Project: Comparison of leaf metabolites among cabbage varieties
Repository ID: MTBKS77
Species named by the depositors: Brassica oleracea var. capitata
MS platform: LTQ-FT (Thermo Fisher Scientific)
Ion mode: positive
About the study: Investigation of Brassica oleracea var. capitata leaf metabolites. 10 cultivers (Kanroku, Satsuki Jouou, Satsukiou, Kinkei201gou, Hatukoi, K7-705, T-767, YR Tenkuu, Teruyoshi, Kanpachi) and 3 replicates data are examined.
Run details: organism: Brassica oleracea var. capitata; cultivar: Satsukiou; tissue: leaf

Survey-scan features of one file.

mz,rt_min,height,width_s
380.300,11.79,2.0e4,10
223.107,11.86,2.3e4,17
132.102,11.86,2.1e4,8
610.273,11.86,1.7e4,55
174.132,11.86,1.5e4,13
294.264,11.86,7.4e3,10
1139.649,11.92,1.2e4,17
753.064,11.98,1.3e4,8
380.299,12.05,2.7e4,12
810.938,12.09,1.4e4,14
1233.792,12.12,4.1e4,13
811.918,12.12,3.3e4,39
132.101,12.12,3.0e4,13
610.260,12.12,2.4e4,27
132.100,12.12,2.3e4,8
338.253,12.12,2.0e4,14
1495.843,12.15,3.3e4,14
173.130,12.15,2.5e4,7
811.401,12.15,1.8e4,34
319.149,12.18,3.3e4,25
379.038,12.18,3.0e4,33
319.150,12.20,3.3e4,21
282.137,12.23,3.8e4,9
182.079,12.23,2.3e4,8
236.184,12.26,3.2e4,31
149.074,12.26,2.4e4,10
266.232,12.33,2.3e4,13
379.038,12.36,3.0e4,17
469.353,12.39,2.8e4,8
236.184,12.39,2.8e4,8
1146.751,12.39,2.0e4,8
540.611,12.43,2.5e4,22
308.000,12.43,8.7e3,16
818.413,12.46,1.2e4,16
164.074,12.52,3.2e4,8
132.102,12.56,4.7e4,10
384.222,12.62,1.9e4,8
223.433,12.62,9.8e3,28
609.269,12.65,4.4e4,189
1101.618,12.65,1.0e4,40
610.211,12.68,1.7e4,76
379.038,12.72,4.0e4,18
612.208,12.72,2.7e4,80
540.946,12.72,2.5e4,24
249.206,12.72,1.2e4,9
381.035,12.80,1.2e4,13
308.000,12.80,9.4e3,8
810.398,12.83,3.2e4,296
323.067,12.83,2.4e4,13
323.062,12.83,1.9e4,13
382.029,12.83,1.4e4,36
342.139,12.86,1.0e4,9
206.099,12.89,1.2e4,7
224.185,12.89,1.1e4,12
195.088,12.89,9.2e3,30
294.263,12.89,8.0e3,35
540.604,12.89,8.0e3,24
796.271,12.93,9.3e3,13
249.206,12.96,1.4e4,26
798.287,12.99,4.1e4,9
781.261,12.99,2.7e4,9
539.629,12.99,1.0e4,27
1121.731,12.99,8.5e3,35
469.339,12.99,7.5e3,63
381.035,13.04,1.6e4,15
268.061,13.04,1.4e4,33
274.006,13.04,1.0e4,34
539.618,13.04,1.0e4,35
223.431,13.04,4.5e3,17
236.184,13.07,3.7e4,19
173.128,13.07,1.2e4,20
224.185,13.07,9.8e3,8
198.185,13.11,1.1e4,17
614.204,13.11,8.3e3,17
1140.654,13.14,1.0e4,122
359.756,13.14,6.2e3,23
252.217,13.14,5.0e3,25
377.045,13.14,4.1e3,20
540.946,13.18,3.5e4,68
378.039,13.18,2.8e4,83
551.351,13.18,1.8e4,37
308.269,13.18,7.9e3,25
391.284,13.21,9.4e3,9
380.036,13.21,8.2e3,50
519.181,13.26,2.7e4,16
308.000,13.26,8.7e3,44
811.877,13.26,5.7e3,79
207.159,13.26,3.6e3,16
359.751,13.30,1.1e4,32
640.286,13.30,6.0e3,23
611.263,13.30,5.0e3,41
143.117,13.30,4.1e3,22
470.344,13.33,4.9e3,24
610.186,13.33,4.0e3,27
812.418,13.37,8.0e3,65
540.927,13.37,5.1e3,30
610.273,13.40,1.4e4,74
173.128,13.40,1.0e4,13
294.263,13.40,8.2e3,16
811.903,13.40,8.2e3,36
818.396,13.40,5.7e3,52
236.184,13.43,3.8e4,30
470.356,13.43,2.5e4,69
359.742,13.43,8.5e3,46
308.269,13.43,8.3e3,30
755.062,13.43,6.5e3,15
382.019,13.43,4.3e3,13
540.939,13.49,8.0e3,15
541.280,13.52,1.6e4,20
173.128,13.52,8.2e3,11
609.234,13.52,6.1e3,75
267.236,13.52,5.2e3,19
268.056,13.52,4.5e3,28
1123.602,13.52,4.0e3,31
198.185,13.56,1.0e4,22
611.213,13.56,4.9e3,15
540.612,13.59,4.6e4,113
381.035,13.59,1.9e4,38
268.061,13.59,1.3e4,13
207.159,13.59,6.4e3,30
235.183,13.62,2.5e4,18
382.029,13.62,1.6e4,79
274.006,13.62,9.4e3,60
294.263,13.62,8.3e3,11
811.439,13.62,5.5e3,36
235.174,13.62,4.5e3,36
551.351,13.66,2.2e4,63
391.283,13.66,9.2e3,15
657.265,13.66,8.7e3,28
1118.763,13.66,6.4e3,14
540.593,13.66,5.9e3,60
1139.651,13.71,1.7e4,79
1495.843,13.71,9.2e3,34
223.427,13.71,6.8e3,30
376.020,13.71,3.6e3,19
379.038,13.74,4.3e4,88
360.132,13.74,2.2e4,11
249.206,13.74,1.7e4,26
308.000,13.74,1.0e4,11
819.417,13.74,7.3e3,17
834.407,13.74,6.9e3,28
626.278,13.74,5.8e3,52
810.955,13.74,5.2e3,45
320.134,13.77,1.6e4,15
376.046,13.77,1.2e4,139
294.263,13.77,1.1e4,12
726.359,13.77,6.8e3,15
222.037,13.77,6.5e3,62
640.286,13.77,5.6e3,63
324.207,13.80,9.2e3,89
545.944,13.80,5.6e3,8
391.284,13.83,1.1e4,13
308.000,13.83,8.9e3,9
1104.703,13.83,6.6e3,24
495.113,13.83,6.4e3,54
811.458,13.83,4.1e3,20
328.160,13.87,4.7e4,9
236.184,13.87,4.0e4,25
1124.680,13.87,2.3e4,70
249.206,13.87,1.5e4,13
493.117,13.87,8.9e3,19
612.289,13.87,6.5e3,43
378.017,13.87,3.7e3,15
247.128,13.90,2.3e4,9
551.853,13.90,1.7e4,43
541.281,13.90,1.2e4,22
268.061,13.90,9.4e3,40
195.087,13.90,8.3e3,28
1146.753,13.95,3.1e4,48
198.185,13.95,7.6e3,16
269.810,13.95,6.6e3,11
359.745,13.99,8.1e3,11
1121.729,13.99,7.8e3,36
267.236,13.99,6.4e3,10
1120.648,13.99,4.6e3,31
224.185,14.02,1.1e4,13
308.000,14.02,9.0e3,37
610.273,14.09,1.5e4,49
249.206,14.09,1.5e4,24
380.036,14.09,9.3e3,29
226.069,14.12,4.9e3,17
236.184,14.17,3.3e4,16
310.077,14.17,1.2e4,15
442.098,14.17,1.1e4,11
224.011,14.17,8.2e3,83
1118.764,14.17,4.9e3,31
328.088,14.21,2.4e4,11
224.185,14.24,1.3e4,8
294.263,14.24,1.2e4,25
607.264,14.24,8.0e3,27
308.269,14.24,4.6e3,13
337.160,14.27,2.5e4,11
320.134,14.27,2.3e4,19
380.041,14.27,6.6e3,26
611.214,14.27,5.6e3,30
266.232,14.34,3.4e4,156
337.160,14.39,3.6e4,16
365.190,14.39,1.5e4,17
294.264,14.39,8.5e3,18
337.153,14.39,6.3e3,20
365.191,14.43,2.0e4,16
381.035,14.43,1.6e4,26
198.185,14.43,1.1e4,89
324.207,14.46,9.9e3,24
818.396,14.46,4.4e3,17
818.913,14.50,1.3e4,152
224.185,14.50,1.3e4,18
207.159,14.50,5.3e3,8
385.106,14.62,3.3e4,13
1102.623,14.62,7.3e3,15
810.452,14.62,7.3e3,26
1125.683,14.62,6.9e3,43
266.228,14.62,6.5e3,73
1266.770,14.68,3.8e4,7
630.116,14.68,1.4e4,9
207.107,14.68,8.3e3,7
795.220,14.70,4.6e4,9
208.113,14.70,1.8e4,9
382.029,14.70,1.5e4,20
1495.852,14.70,1.5e4,38
236.184,14.76,2.7e4,8
609.233,14.76,6.3e3,36
224.185,14.79,1.3e4,20
324.207,14.79,8.8e3,26
499.116,14.84,2.8e4,11
465.063,14.84,2.3e4,11
385.096,14.84,1.6e4,16
482.075,14.87,2.3e4,11
377.032,14.87,9.1e3,57
249.206,14.90,1.4e4,13
811.902,14.90,9.1e3,19
319.140,14.95,1.8e4,11
429.129,14.95,1.4e4,17
429.121,14.95,1.0e4,9
382.029,14.98,1.2e4,9
224.185,14.98,1.1e4,9
426.099,15.01,1.4e4,8
1140.654,15.01,1.1e4,37
380.037,15.01,1.0e4,18
223.425,15.01,6.5e3,18
220.117,15.05,2.5e4,11
376.019,15.05,5.0e3,23
294.264,15.08,1.0e4,32
199.029,15.08,9.4e3,13
1102.620,15.11,8.6e3,24
220.114,15.15,9.4e3,8
356.073,15.19,1.9e4,6
382.029,15.19,1.4e4,31
308.000,15.19,1.1e4,42
540.593,15.19,4.2e3,18
354.076,15.22,4.5e4,14
641.270,15.22,1.3e4,25
746.234,15.22,1.1e4,8
469.339,15.22,5.5e3,57
354.070,15.25,4.6e4,10
356.074,15.25,3.6e4,7
1139.651,15.25,1.5e4,81
551.852,15.25,1.4e4,19
493.117,15.25,1.0e4,42
495.114,15.28,1.4e4,31
199.029,15.31,7.9e3,16
818.898,15.31,7.2e3,47
611.274,15.31,6.0e3,16
811.455,15.31,4.8e3,19
834.406,15.37,6.1e3,23
378.017,15.37,3.8e3,45
503.187,15.43,3.7e4,11
381.035,15.43,2.0e4,31
294.263,15.43,1.0e4,13
380.040,15.43,8.9e3,23
223.426,15.43,5.6e3,20
610.273,15.46,1.2e4,51
1495.854,15.46,1.1e4,97
309.997,15.46,8.1e3,23
1119.768,15.46,5.9e3,70
236.177,15.46,3.7e3,20
1120.727,15.49,3.1e4,115
819.414,15.49,4.4e3,18
249.206,15.53,1.5e4,20
158.081,15.56,8.5e3,11
726.361,15.56,7.7e3,6
540.604,15.56,4.1e3,20
266.232,15.60,3.4e4,30
607.264,15.60,1.0e4,51
199.107,15.60,6.9e3,13
223.424,15.60,6.7e3,64
199.029,15.65,8.6e3,25
142.097,15.65,8.0e3,38
309.997,15.68,7.9e3,37
1146.753,15.71,2.8e4,93
235.173,15.71,4.3e3,15
381.035,15.75,1.9e4,29
1119.647,15.75,9.3e3,20
1102.622,15.75,7.8e3,41
267.236,15.75,6.7e3,22
540.592,15.75,4.4e3,22
198.185,15.78,1.1e4,32
382.029,15.87,1.4e4,31
610.295,15.87,8.4e3,49
359.746,15.87,8.2e3,33
609.234,15.87,6.4e3,54
1120.647,15.87,5.5e3,9
811.878,15.87,5.3e3,24
256.175,15.90,1.4e4,8
541.280,15.94,1.2e4,56
726.359,15.94,5.8e3,32
610.305,15.94,5.5e3,89
236.184,15.97,4.5e4,89
1147.755,15.97,2.1e4,75
224.185,15.97,1.5e4,11
284.206,15.97,1.5e4,8
324.207,16.00,1.1e4,60
1118.764,16.04,7.6e3,131
142.097,16.04,6.6e3,15
249.202,16.08,5.5e3,13
1123.600,16.08,4.4e3,23
392.138,16.12,1.9e4,11
308.000,16.12,9.7e3,22
811.901,16.12,6.6e3,28
540.593,16.12,4.7e3,10
551.331,16.12,3.5e3,32
469.353,16.15,4.0e4,8
392.144,16.15,2.2e4,11
551.853,16.15,1.5e4,20
195.087,16.15,6.0e3,22
532.159,16.18,1.4e4,8
379.043,16.18,6.3e3,32
143.118,16.18,5.0e3,13
540.605,16.21,8.0e3,24
611.263,16.21,4.6e3,33
342.175,16.24,4.5e4,7
381.035,16.28,1.9e4,21
198.185,16.33,9.1e3,17
812.420,16.33,7.6e3,21
235.174,16.33,5.0e3,21
274.006,16.33,4.6e3,13
469.363,16.36,4.7e3,11
266.232,16.39,3.9e4,78
610.211,16.39,1.3e4,58
1140.654,16.39,7.6e3,17
268.061,16.39,5.4e3,10
381.035,16.43,2.0e4,10
551.351,16.46,2.5e4,93
811.400,16.46,1.6e4,86
610.273,16.46,1.4e4,23
1121.730,16.46,1.2e4,23
626.278,16.46,5.4e3,14
810.900,16.49,3.3e4,63
810.955,16.49,6.5e3,67
376.063,16.49,3.6e3,15
372.127,16.52,3.0e4,12
448.180,16.52,2.5e4,8
448.188,16.52,2.3e4,10
495.114,16.52,1.1e4,58
811.439,16.52,4.7e3,27
324.206,16.57,9.4e3,23
963.376,16.60,4.1e4,12
987.462,16.60,2.7e4,12
709.197,16.60,2.6e4,7
733.155,16.60,1.9e4,7
425.065,16.60,1.3e4,5
294.264,16.60,1.1e4,34
378.048,16.60,6.0e3,24
726.189,16.63,1.6e4,7
1087.251,16.63,1.4e4,7
356.110,16.63,1.2e4,14
372.120,16.63,9.0e3,12
963.317,16.63,8.1e3,9
355.086,16.63,6.3e3,16
376.042,16.65,3.4e4,150
308.000,16.65,1.5e4,14
309.997,16.65,1.3e4,14
609.291,16.69,3.4e4,288
811.903,16.69,1.2e4,28
730.515,16.69,1.1e4,6
493.116,16.69,9.3e3,56
235.173,16.69,4.1e3,25
381.035,16.72,2.3e4,21
224.185,16.72,1.5e4,51
198.185,16.72,1.2e4,47
1123.596,16.72,5.0e3,23
1123.677,16.75,4.3e4,120
609.315,16.75,4.2e3,17
382.029,16.80,1.8e4,53
810.938,16.80,1.1e4,136
541.280,16.80,9.0e3,18
469.339,16.80,4.7e3,18
235.187,16.80,3.9e3,9
611.264,16.83,6.8e3,22
378.039,16.87,3.8e4,27
1124.680,16.87,2.8e4,29
380.028,16.87,2.1e4,149
612.208,16.87,1.9e4,82
1139.650,16.87,1.1e4,22
1146.752,16.90,2.4e4,23
810.373,16.93,3.7e4,410
540.946,16.93,3.2e4,19
324.207,16.93,9.2e3,56
469.353,16.97,3.0e4,9
811.376,16.97,1.5e4,285
